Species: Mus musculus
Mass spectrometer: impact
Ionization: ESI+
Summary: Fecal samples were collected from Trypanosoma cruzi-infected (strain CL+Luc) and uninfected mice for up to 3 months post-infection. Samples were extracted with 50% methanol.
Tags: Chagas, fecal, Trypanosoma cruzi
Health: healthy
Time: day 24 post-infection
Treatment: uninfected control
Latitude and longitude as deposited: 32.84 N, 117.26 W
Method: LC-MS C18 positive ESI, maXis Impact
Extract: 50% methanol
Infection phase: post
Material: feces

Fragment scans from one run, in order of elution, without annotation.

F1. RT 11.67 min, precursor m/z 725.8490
ProductMz: 706.489, 706.153, 706.821, 438.290, 467.310, 409.270, 447.297, 496.333, 679.464, 505.337, 525.354, 621.419, 707.156, 563.379, 380.249, 117.095, 175.136, 554.374, 496.835, 389.252, 467.812, 186.128, 409.770, 583.393, 525.855, 438.794, 351.230, 371.246, 380.749, 680.467, 233.180, 313.203, 612.413, 87.049, 157.108, 99.086
Intensity: 100, 88, 60, 41, 38, 35, 33, 33, 27, 26, 25, 25, 23, 23, 22, 22, 21, 21, 21, 19, 18, 16, 15, 14, 14, 13, 13, 13, 12, 12, 12, 12, 11, 11, 11, 10

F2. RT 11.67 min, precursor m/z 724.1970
ProductMz: 721.164, 721.499, 706.153, 706.488, 720.828, 447.296, 409.270, 438.289, 505.335, 467.311, 621.419, 496.332, 679.462, 117.095, 721.835, 706.824, 563.376, 389.255, 175.137, 525.354, 467.813, 496.838, 186.127, 409.774, 438.795, 233.178, 525.857, 380.251, 157.125, 722.486, 99.085, 622.425, 313.200, 583.399, 554.879, 722.168
Intensity: 100, 72, 65, 62, 59, 42, 40, 39, 34, 34, 33, 33, 33, 32, 30, 30, 29, 28, 27, 25, 22, 19, 19, 18, 17, 16, 16, 16, 15, 15, 15, 15, 13, 13, 13, 13

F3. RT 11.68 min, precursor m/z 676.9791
ProductMz: 175.137, 467.312, 117.095, 584.383, 505.328, 497.317, 157.124, 115.080, 417.263, 475.308, 133.091, 554.370, 453.294, 525.352, 439.280, 333.191, 518.339, 446.287, 447.298, 389.249, 613.403, 674.458, 419.264, 526.346, 548.364, 675.455, 371.243, 533.350, 468.312, 351.230
Intensity: 100, 90, 76, 75, 74, 73, 71, 65, 65, 64, 61, 59, 58, 57, 56, 55, 55, 54, 53, 52, 52, 52, 51, 51, 51, 50, 50, 50, 50, 48

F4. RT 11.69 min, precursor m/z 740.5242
ProductMz: 460.304, 489.323, 467.312, 438.290, 737.502, 402.262, 431.282, 496.332, 117.095, 409.268, 447.296, 679.459, 389.253, 518.346, 563.375, 525.352, 433.278, 380.246, 665.445, 723.489, 491.322, 505.335, 373.241, 175.136, 467.816, 547.363, 621.417, 431.786, 375.239, 549.361, 186.128, 554.374, 409.770, 489.828, 157.126, 460.807
Intensity: 100, 99, 94, 88, 87, 83, 82, 80, 76, 76, 70, 70, 67, 64, 62, 62, 61, 61, 61, 61, 60, 60, 57, 57, 55, 54, 54, 52, 50, 48, 47, 45, 44, 43, 42, 41

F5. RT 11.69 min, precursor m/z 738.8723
ProductMz: 460.305, 117.096, 438.289, 431.281, 409.270, 402.262, 447.295, 467.309, 547.366, 433.277, 679.462, 489.319, 505.336, 621.419, 496.332, 723.487, 175.137, 380.248, 518.348, 157.127, 736.742, 491.320, 665.444, 525.354, 736.993, 563.377, 389.254, 233.177, 607.402, 549.361, 375.236, 736.496, 554.375, 99.085, 460.805, 735.499
Intensity: 100, 98, 87, 85, 85, 85, 79, 78, 77, 76, 75, 74, 73, 70, 69, 69, 68, 67, 67, 64, 64, 63, 62, 59, 57, 57, 56, 54, 54, 51, 49, 47, 47, 47, 44, 40

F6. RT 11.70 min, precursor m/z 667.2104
ProductMz: 525.350, 446.288, 133.090, 496.329, 395.255, 453.300, 468.303, 117.094, 410.254, 554.370, 424.275, 576.383, 460.299, 388.246, 447.290, 467.311, 425.266, 505.333, 417.267, 438.282, 591.393, 562.371, 175.137, 663.696, 504.328, 664.436, 642.433
Intensity: 100, 98, 93, 93, 90, 89, 89, 87, 86, 79, 75, 74, 73, 71, 70, 69, 69, 69, 68, 66, 66, 66, 65, 65, 65, 64, 63

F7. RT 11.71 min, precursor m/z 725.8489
ProductMz: 438.291, 467.312, 409.269, 679.464, 496.331, 447.294, 525.352, 505.335, 389.253, 380.248, 563.378, 621.419, 117.096, 467.813, 706.152, 438.791, 554.376, 706.487, 525.854, 186.128, 496.834, 175.136, 583.393, 409.772, 313.202, 351.228, 371.242, 706.822, 157.108, 554.874, 680.465, 331.211, 448.300, 157.126, 380.750, 233.179
Intensity: 100, 76, 76, 70, 70, 67, 64, 57, 57, 56, 54, 53, 51, 46, 45, 44, 44, 43, 40, 36, 34, 32, 31, 31, 31, 31, 26, 26, 24, 24, 22, 21, 21, 20, 19, 19

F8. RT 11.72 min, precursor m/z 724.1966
ProductMz: 467.310, 438.290, 679.461, 447.296, 621.418, 505.334, 409.269, 496.333, 117.095, 389.253, 525.354, 563.376, 467.814, 380.248, 175.137, 438.791, 721.160, 525.856, 496.833, 706.153, 554.374, 720.827, 680.466, 706.487, 157.126, 186.127, 351.228, 583.394, 233.178, 554.877, 313.201, 331.213, 721.498, 409.771, 157.108, 612.416
Intensity: 100, 93, 84, 82, 73, 72, 69, 67, 66, 59, 56, 55, 53, 53, 52, 48, 46, 43, 41, 37, 35, 33, 32, 32, 30, 29, 29, 29, 27, 27, 25, 25, 25, 24, 24, 23

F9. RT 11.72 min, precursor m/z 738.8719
ProductMz: 431.282, 460.302, 467.311, 438.288, 489.322, 496.332, 447.295, 433.279, 117.095, 518.343, 679.460, 402.260, 723.489, 621.419, 175.136, 665.448, 525.352, 736.743, 505.335, 409.270, 607.406, 389.253, 380.246, 563.378, 491.320, 547.367, 157.126, 460.806, 233.178, 375.239, 373.239, 496.832, 186.128, 554.373, 736.995, 549.361
Intensity: 100, 91, 90, 90, 89, 89, 88, 85, 84, 83, 82, 79, 75, 75, 74, 70, 69, 62, 60, 60, 59, 59, 58, 55, 54, 52, 50, 49, 49, 48, 48, 46, 45, 45, 45, 44

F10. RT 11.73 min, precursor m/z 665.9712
ProductMz: 226.956, 117.095, 438.288, 663.446, 388.248, 533.349, 525.354, 547.366, 598.395, 663.945, 591.387, 496.333, 175.136, 157.124, 583.397, 468.297, 496.834, 483.307, 490.317, 526.346, 453.295, 115.080, 505.337, 460.305, 621.417, 569.382, 467.305, 489.324, 555.371
Intensity: 100, 84, 72, 70, 68, 63, 55, 55, 54, 52, 52, 51, 50, 47, 47, 47, 46, 46, 45, 45, 45, 44, 44, 43, 43, 43, 43, 43, 43

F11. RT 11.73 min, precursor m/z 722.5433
ProductMz: 438.290, 467.312, 409.270, 496.332, 447.296, 679.462, 563.378, 389.252, 505.336, 621.419, 380.249, 525.352, 467.811, 117.095, 175.137, 554.375, 496.835, 438.791, 409.771, 720.827, 233.178, 186.128, 525.855, 351.227, 583.396, 554.875, 371.242, 680.466, 313.201, 380.749, 157.109, 99.085, 157.125, 331.212, 215.150, 622.426
Intensity: 100, 94, 89, 79, 73, 69, 66, 63, 62, 62, 57, 55, 53, 46, 46, 44, 40, 40, 34, 30, 30, 30, 30, 29, 28, 27, 27, 25, 24, 23, 22, 21, 21, 19, 18, 18

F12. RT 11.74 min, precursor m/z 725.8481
ProductMz: 467.313, 438.291, 496.334, 409.271, 679.462, 447.296, 525.355, 621.421, 380.251, 505.338, 389.255, 117.096, 563.380, 467.814, 496.833, 554.376, 438.794, 409.773, 525.856, 186.128, 175.136, 583.399, 351.229, 680.466, 554.876, 313.203, 706.487, 157.109, 233.177, 622.426, 380.752, 612.418, 371.245, 157.125, 583.897, 99.085
Intensity: 100, 92, 91, 90, 88, 85, 71, 67, 63, 63, 62, 59, 59, 55, 50, 48, 45, 44, 44, 41, 36, 36, 35, 32, 32, 29, 28, 26, 26, 24, 24, 24, 24, 22, 22, 22

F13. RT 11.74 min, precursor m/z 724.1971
ProductMz: 467.312, 679.462, 447.295, 438.292, 496.333, 563.378, 621.421, 409.271, 389.254, 505.338, 525.355, 380.250, 175.138, 117.096, 467.815, 496.834, 554.375, 525.857, 438.793, 233.180, 583.396, 680.469, 409.772, 313.203, 351.229, 186.127, 157.126, 554.877, 371.243, 506.341, 448.300, 583.897, 564.383, 157.110, 115.080, 273.190
Intensity: 100, 91, 89, 82, 81, 76, 75, 75, 64, 64, 61, 60, 57, 53, 49, 47, 44, 43, 39, 38, 38, 37, 33, 32, 32, 32, 31, 29, 27, 26, 24, 24, 23, 21, 21, 21

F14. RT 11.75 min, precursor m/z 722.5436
ProductMz: 467.312, 496.333, 438.290, 409.270, 447.295, 679.463, 525.355, 621.421, 380.250, 389.254, 505.336, 117.096, 563.379, 554.375, 496.835, 175.137, 467.815, 438.792, 351.228, 525.856, 409.773, 583.398, 233.179, 313.203, 554.878, 186.128, 680.468, 157.126, 380.754, 371.244, 612.418, 622.424, 157.108, 99.086, 720.827, 331.213
Intensity: 100, 100, 94, 92, 81, 77, 74, 70, 67, 67, 64, 61, 61, 53, 50, 48, 45, 42, 40, 38, 36, 35, 34, 34, 31, 30, 29, 29, 28, 27, 24, 23, 23, 23, 22, 22

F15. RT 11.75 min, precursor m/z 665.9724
ProductMz: 117.096, 409.269, 496.336, 525.352, 504.325, 533.350, 467.311, 663.456, 226.955, 417.269, 175.137, 563.375, 664.454, 489.323, 583.388, 518.342, 468.303, 554.878, 447.292, 99.086, 388.243, 540.358, 453.295, 313.202, 547.368, 380.250, 446.288, 591.396, 431.281, 496.837, 497.332
Intensity: 100, 76, 73, 73, 71, 71, 64, 60, 58, 57, 56, 54, 52, 51, 50, 50, 48, 48, 46, 45, 45, 43, 43, 43, 42, 42, 42, 40, 40, 39, 39

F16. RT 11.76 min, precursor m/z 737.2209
ProductMz: 460.305, 467.314, 489.325, 117.096, 438.292, 431.283, 409.271, 496.332, 175.138, 679.465, 447.293, 525.354, 518.347, 433.280, 723.490, 402.263, 621.420, 505.336, 389.255, 547.369, 665.447, 380.251, 576.389, 491.322, 549.362, 607.404, 563.381, 99.085, 375.241, 233.179, 438.793, 431.786, 373.241, 467.813, 489.828, 186.129
Intensity: 100, 80, 78, 77, 72, 72, 68, 67, 65, 63, 61, 61, 59, 57, 55, 54, 53, 52, 52, 49, 49, 45, 45, 44, 43, 40, 40, 39, 38, 38, 36, 36, 35, 35, 34, 34

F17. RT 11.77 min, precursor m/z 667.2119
ProductMz: 525.354, 496.331, 117.095, 226.952, 612.412, 504.325, 438.287, 467.313, 518.348, 621.422, 409.267, 158.967, 554.370, 389.253, 380.248, 475.308, 446.288, 467.810, 133.090, 547.360, 175.137, 438.790, 496.834, 511.336, 554.876, 525.849, 562.365, 489.321, 533.347, 468.304
Intensity: 100, 73, 72, 62, 59, 57, 55, 54, 53, 51, 49, 48, 47, 46, 45, 44, 44, 43, 42, 42, 42, 42, 41, 41, 39, 37, 37, 37, 37, 37

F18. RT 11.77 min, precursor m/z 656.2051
ProductMz: 482.320, 117.095, 475.304, 504.326, 569.380, 438.287, 468.301, 388.245, 519.334, 410.260, 453.296, 511.336, 518.849, 439.282, 447.290, 562.870, 496.333, 526.342, 431.281, 525.358, 533.349, 410.760, 490.309, 652.691, 577.384, 555.364, 409.275, 460.304, 591.399, 511.839, 175.136, 99.085, 609.386
Intensity: 100, 91, 73, 69, 68, 62, 59, 58, 57, 56, 53, 53, 53, 53, 51, 50, 50, 50, 50, 50, 50, 48, 48, 48, 47, 47, 47, 45, 45, 44, 44, 44, 44

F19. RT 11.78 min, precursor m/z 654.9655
ProductMz: 555.367, 453.300, 482.314, 540.357, 651.429, 569.376, 409.274, 424.270, 652.931, 461.295, 475.314, 438.293, 583.892, 496.331, 226.956, 652.430, 381.242, 519.342, 439.282, 652.688, 490.319, 577.387, 511.338, 547.367, 467.312, 555.867, 395.252, 419.264, 497.321, 526.351, 609.381, 635.418, 584.385, 388.248
Intensity: 100, 85, 82, 81, 80, 77, 74, 73, 68, 67, 65, 65, 62, 59, 58, 58, 57, 57, 56, 55, 54, 54, 54, 52, 52, 49, 48, 48, 47, 47, 47, 47, 46, 46

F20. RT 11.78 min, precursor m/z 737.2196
ProductMz: 431.282, 438.290, 117.096, 467.312, 460.304, 447.292, 409.271, 402.261, 489.326, 518.345, 433.279, 496.332, 175.136, 525.353, 679.461, 723.485, 621.422, 505.334, 389.252, 380.247, 547.363, 496.833, 373.242, 549.361, 491.321, 665.443, 563.375, 375.238, 467.814, 518.848, 607.406, 554.374, 460.803, 576.387, 157.126, 431.784
Intensity: 100, 86, 85, 79, 79, 77, 73, 72, 69, 68, 68, 67, 64, 64, 58, 58, 57, 56, 56, 54, 54, 50, 49, 48, 48, 48, 45, 43, 43, 43, 43, 42, 41, 39, 39, 36

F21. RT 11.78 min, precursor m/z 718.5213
ProductMz: 447.294, 467.310, 505.335, 679.459, 621.418, 117.095, 409.269, 389.253, 438.290, 496.331, 563.377, 175.137, 525.353, 380.247, 554.373, 186.128, 233.178, 157.125, 714.980, 496.833, 583.396, 99.085, 715.231, 115.080, 108.091, 351.229, 467.811, 331.213, 680.462, 409.772, 313.201, 525.854, 215.150, 157.110, 371.242, 438.793
Intensity: 100, 77, 76, 76, 74, 68, 68, 67, 66, 62, 59, 54, 53, 47, 41, 36, 35, 35, 32, 32, 30, 28, 27, 27, 27, 24, 23, 22, 22, 22, 21, 21, 20, 20, 20, 20

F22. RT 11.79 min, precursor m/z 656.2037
ProductMz: 439.284, 447.293, 519.336, 431.288, 467.308, 453.296, 87.050, 569.379, 424.274, 540.355, 402.265, 460.303, 651.419, 461.295, 446.291, 438.288, 417.272, 490.319, 395.254, 482.311, 489.317, 403.248, 496.325, 525.352, 175.139, 541.350, 547.366, 380.243, 634.429, 496.837, 117.095, 554.873, 635.428, 226.956, 108.088
Intensity: 100, 98, 95, 91, 89, 89, 86, 84, 83, 83, 80, 80, 80, 78, 74, 73, 72, 72, 70, 70, 70, 69, 69, 69, 67, 65, 63, 62, 62, 60, 60, 60, 60, 59, 59

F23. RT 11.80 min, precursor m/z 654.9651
ProductMz: 453.296, 226.955, 496.329, 505.326, 446.286, 511.330, 402.265, 424.273, 117.095, 447.285, 467.307, 593.386, 438.282, 460.299, 540.353, 395.255, 652.429, 175.135, 569.376, 583.391, 453.793, 461.297, 518.343, 651.948, 651.429, 417.260, 519.340, 554.375, 555.367, 233.178, 525.852, 431.277, 489.321
Intensity: 100, 86, 78, 78, 76, 73, 72, 71, 67, 66, 65, 65, 65, 64, 62, 61, 60, 60, 60, 56, 55, 55, 55, 54, 54, 53, 53, 53, 53, 53, 52, 50, 50

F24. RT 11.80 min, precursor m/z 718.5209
ProductMz: 447.294, 117.095, 621.419, 505.337, 438.291, 467.310, 563.378, 679.460, 409.268, 389.253, 175.137, 496.333, 525.351, 380.249, 714.982, 186.128, 157.125, 554.372, 715.233, 115.080, 99.085, 467.811, 233.178, 496.831, 438.791, 583.396, 313.202, 371.243, 351.228, 331.211, 525.856, 108.091, 409.772, 157.109, 715.476, 680.468
Intensity: 100, 80, 80, 76, 69, 68, 67, 67, 65, 65, 65, 58, 51, 47, 39, 36, 33, 29, 29, 29, 28, 28, 27, 26, 25, 24, 24, 23, 22, 21, 21, 21, 19, 18, 18, 17

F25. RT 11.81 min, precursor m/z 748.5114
ProductMz: 725.834, 725.499, 726.169, 726.505, 726.839, 727.164, 745.173, 744.842, 745.510, 746.506, 745.838, 746.181
Intensity: 100, 83, 66, 37, 14, 5, 5, 5, 4, 4, 3, 3

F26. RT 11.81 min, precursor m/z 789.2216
ProductMz: 467.311, 475.307, 533.353, 740.173, 438.288, 117.094, 740.512, 725.836, 504.831, 505.338, 562.372, 563.377, 737.504, 409.267, 446.288, 496.331, 504.328, 157.126, 388.246, 525.352, 726.165, 447.296, 446.787, 591.396, 740.847, 99.085, 753.498, 725.502, 417.270, 438.793, 380.247, 133.090, 175.137, 463.290, 620.413, 679.453
Intensity: 100, 93, 91, 80, 80, 76, 76, 76, 73, 66, 65, 65, 64, 63, 62, 61, 61, 60, 57, 55, 55, 53, 53, 53, 53, 52, 52, 52, 49, 47, 45, 42, 42, 42, 42, 42

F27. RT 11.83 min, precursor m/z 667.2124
ProductMz: 467.312, 226.954, 438.295, 554.380, 447.292, 525.352, 117.096, 496.332, 380.244, 467.811, 621.409, 409.271, 576.386, 505.330, 393.211, 409.770, 389.253, 382.233, 527.332, 563.372, 554.870, 371.240, 496.838, 489.324, 641.444
Intensity: 100, 81, 75, 75, 71, 69, 62, 57, 53, 51, 49, 47, 46, 45, 45, 45, 43, 42, 42, 42, 40, 39, 38, 38, 38

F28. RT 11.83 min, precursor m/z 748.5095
ProductMz: 725.834, 725.501, 726.169, 726.505, 726.838, 744.839, 745.177, 745.515, 745.844, 727.170, 746.176
Intensity: 100, 91, 65, 36, 13, 10, 8, 7, 5, 4, 4

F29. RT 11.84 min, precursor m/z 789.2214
ProductMz: 438.290, 117.095, 562.371, 467.313, 446.288, 496.335, 504.329, 533.353, 475.307, 737.503, 409.271, 725.504, 740.514, 505.337, 447.295, 388.246, 175.136, 99.085, 417.269, 475.811, 591.390, 389.253, 679.458, 380.247, 233.179, 725.839, 525.349, 753.501, 621.420, 463.291, 496.832, 157.126, 438.793, 740.180, 620.410, 521.333
Intensity: 100, 90, 89, 89, 88, 88, 82, 81, 81, 80, 78, 78, 76, 73, 70, 68, 68, 66, 66, 65, 64, 60, 59, 59, 59, 57, 57, 56, 56, 55, 52, 52, 50, 50, 49, 47

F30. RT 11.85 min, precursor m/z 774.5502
ProductMz: 725.835, 726.169, 725.501, 438.290, 453.299, 424.277, 511.337, 395.255, 726.501, 467.312, 117.095, 447.295, 569.381, 157.126, 409.272, 482.318, 737.508, 767.513, 496.334, 175.136, 540.361, 554.375, 453.803, 679.463, 709.478, 482.822, 511.839, 366.234, 651.430, 419.260, 505.334, 477.307, 525.351, 186.129, 99.084, 535.347
Intensity: 100, 69, 66, 34, 32, 31, 28, 28, 28, 26, 25, 24, 24, 24, 23, 23, 22, 22, 22, 21, 21, 20, 20, 20, 20, 19, 19, 19, 19, 18, 18, 18, 16, 16, 16, 16

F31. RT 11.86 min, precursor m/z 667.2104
ProductMz: 496.331, 438.292, 525.354, 409.271, 554.373, 467.312, 583.395, 380.251, 583.895, 117.095, 525.855, 467.815, 625.376, 226.955, 447.292, 621.416, 498.316, 115.080, 505.334, 496.836, 175.137, 469.301
Intensity: 100, 85, 80, 73, 72, 70, 68, 67, 58, 56, 54, 50, 50, 49, 49, 48, 44, 43, 43, 39, 39, 39

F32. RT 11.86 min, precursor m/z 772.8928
ProductMz: 725.833, 725.502, 726.167, 482.316, 117.095, 511.338, 737.501, 438.291, 447.296, 569.380, 679.465, 505.335, 726.502, 175.137, 709.477, 453.298, 767.516, 540.359, 424.275, 409.272, 467.312, 496.332, 621.417, 419.263, 157.126, 769.523, 389.256, 769.864, 186.129, 627.423, 525.352, 535.349, 366.236, 395.253, 380.250, 233.177
Intensity: 100, 98, 73, 47, 40, 37, 36, 35, 33, 33, 32, 32, 31, 30, 30, 27, 27, 27, 27, 27, 26, 26, 25, 25, 24, 24, 23, 23, 22, 22, 22, 22, 22, 20, 20, 19

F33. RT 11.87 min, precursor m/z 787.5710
ProductMz: 117.096, 446.290, 467.314, 175.137, 157.128, 438.291, 533.348, 725.840, 695.462, 417.270, 447.298, 409.269, 679.464, 725.503, 475.301, 525.355, 563.383, 505.337, 562.371, 463.289, 504.332, 99.084, 405.251, 389.255, 380.247, 621.420, 737.500, 753.497, 496.328, 784.541, 637.421, 233.178, 726.168, 359.227, 424.272, 165.104
Intensity: 100, 98, 94, 93, 84, 83, 82, 78, 78, 75, 75, 74, 74, 74, 71, 68, 67, 66, 66, 63, 63, 61, 61, 60, 60, 60, 59, 59, 55, 55, 54, 54, 54, 52, 51, 50

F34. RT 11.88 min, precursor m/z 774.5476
ProductMz: 725.833, 725.502, 726.169, 453.296, 395.254, 540.360, 482.318, 117.095, 525.354, 511.337, 737.502, 496.332, 424.276, 467.312, 409.269, 569.381, 438.290, 175.138, 621.414, 679.454, 726.503, 511.836, 447.295, 505.333, 767.515, 477.303, 389.255, 424.775, 598.400, 709.472, 540.860, 419.264, 115.081, 233.176, 482.818, 186.128
Intensity: 100, 85, 60, 47, 41, 41, 40, 37, 36, 35, 34, 34, 34, 33, 32, 32, 31, 30, 30, 28, 28, 27, 27, 26, 26, 25, 25, 24, 24, 24, 23, 23, 22, 22, 22, 22

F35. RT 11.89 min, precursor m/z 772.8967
ProductMz: 725.503, 725.834, 726.170, 117.095, 175.136, 482.315, 467.309, 453.297, 395.252, 424.276, 505.334, 409.269, 447.295, 726.500, 679.464, 737.505, 157.125, 621.420, 651.431, 525.356, 569.378, 233.179, 438.288, 767.512, 496.331, 477.303, 709.471, 361.221, 535.346, 563.378, 593.388, 598.900, 511.336, 438.790, 540.359, 467.815
Intensity: 100, 97, 83, 59, 50, 44, 41, 40, 39, 38, 38, 37, 36, 35, 35, 34, 33, 33, 32, 32, 32, 32, 31, 31, 31, 31, 30, 30, 29, 28, 28, 27, 27, 27, 25, 24

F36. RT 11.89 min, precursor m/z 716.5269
ProductMz: 714.728, 714.980, 714.480, 409.269, 438.292, 467.311, 496.332, 447.295, 505.337, 563.378, 175.137, 117.096, 389.252, 679.460, 525.353, 380.249, 583.400, 438.793, 496.835, 409.771, 467.813, 621.416, 115.081, 233.179, 713.741, 157.127, 186.129, 313.203, 157.107, 554.375, 525.857, 554.879, 331.213, 714.235, 703.720, 506.336
Intensity: 100, 85, 59, 54, 52, 46, 41, 39, 35, 29, 29, 29, 28, 27, 26, 23, 23, 21, 20, 20, 20, 20, 18, 17, 17, 17, 16, 16, 16, 16, 14, 14, 13, 13, 12, 12

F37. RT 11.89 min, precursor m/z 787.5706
ProductMz: 117.095, 475.310, 175.137, 467.315, 157.126, 533.350, 505.337, 679.462, 725.834, 525.355, 504.331, 447.295, 115.079, 233.177, 438.290, 388.245, 409.277, 496.329, 562.366, 446.286, 725.492, 417.266, 753.498, 521.333, 695.454, 380.249, 424.277, 784.190, 591.897, 389.249, 533.855, 621.418, 87.050, 785.511, 99.085, 583.393
Intensity: 100, 63, 60, 50, 49, 46, 46, 44, 43, 42, 42, 41, 39, 39, 38, 37, 37, 37, 36, 35, 34, 33, 33, 33, 33, 32, 32, 31, 31, 29, 29, 28, 28, 27, 27, 27

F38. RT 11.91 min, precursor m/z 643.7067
ProductMz: 640.914, 640.409, 641.418, 467.309, 496.332, 438.290, 133.089, 313.202, 432.279, 447.290, 518.849, 554.372, 363.200, 409.267, 157.126, 453.296, 518.343, 489.323, 570.372, 117.093, 540.355, 548.352, 331.214, 562.372, 389.252, 460.298, 547.867, 512.827, 525.350, 541.350, 519.335
Intensity: 100, 84, 54, 49, 48, 43, 38, 36, 35, 34, 32, 31, 31, 31, 30, 30, 29, 28, 28, 28, 27, 27, 26, 26, 26, 25, 25, 25, 25, 25, 25

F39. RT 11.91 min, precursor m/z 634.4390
ProductMz: 634.430, 226.954, 631.399, 158.967, 117.095, 489.328, 438.287, 90.982, 540.361, 497.318, 417.263, 157.127, 632.411, 598.400, 432.282, 583.397, 554.363, 575.380, 488.320, 533.338, 395.755, 446.291, 547.359, 460.297, 505.330, 467.815, 569.878, 525.851, 389.252, 424.277
Intensity: 100, 19, 8, 6, 6, 5, 5, 4, 4, 4, 4, 4, 3, 3, 3, 3, 3, 3, 3, 3, 3, 3, 3, 3, 3, 3, 3, 3, 2, 2

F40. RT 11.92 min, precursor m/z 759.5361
ProductMz: 740.175, 740.509, 117.095, 505.333, 409.268, 489.321, 467.312, 447.294, 438.289, 496.335, 402.260, 175.137, 525.350, 518.346, 665.442, 554.371, 723.492, 373.242, 496.833, 563.378, 547.369, 389.249, 740.844, 737.506, 431.283, 583.394, 157.126, 621.417, 99.084, 679.461, 605.406, 226.955, 438.794, 433.281, 756.496, 489.827
Intensity: 100, 85, 75, 74, 73, 71, 66, 65, 65, 61, 61, 60, 57, 54, 53, 50, 50, 50, 49, 47, 47, 45, 44, 44, 44, 43, 42, 41, 39, 39, 38, 38, 38, 37, 37, 36
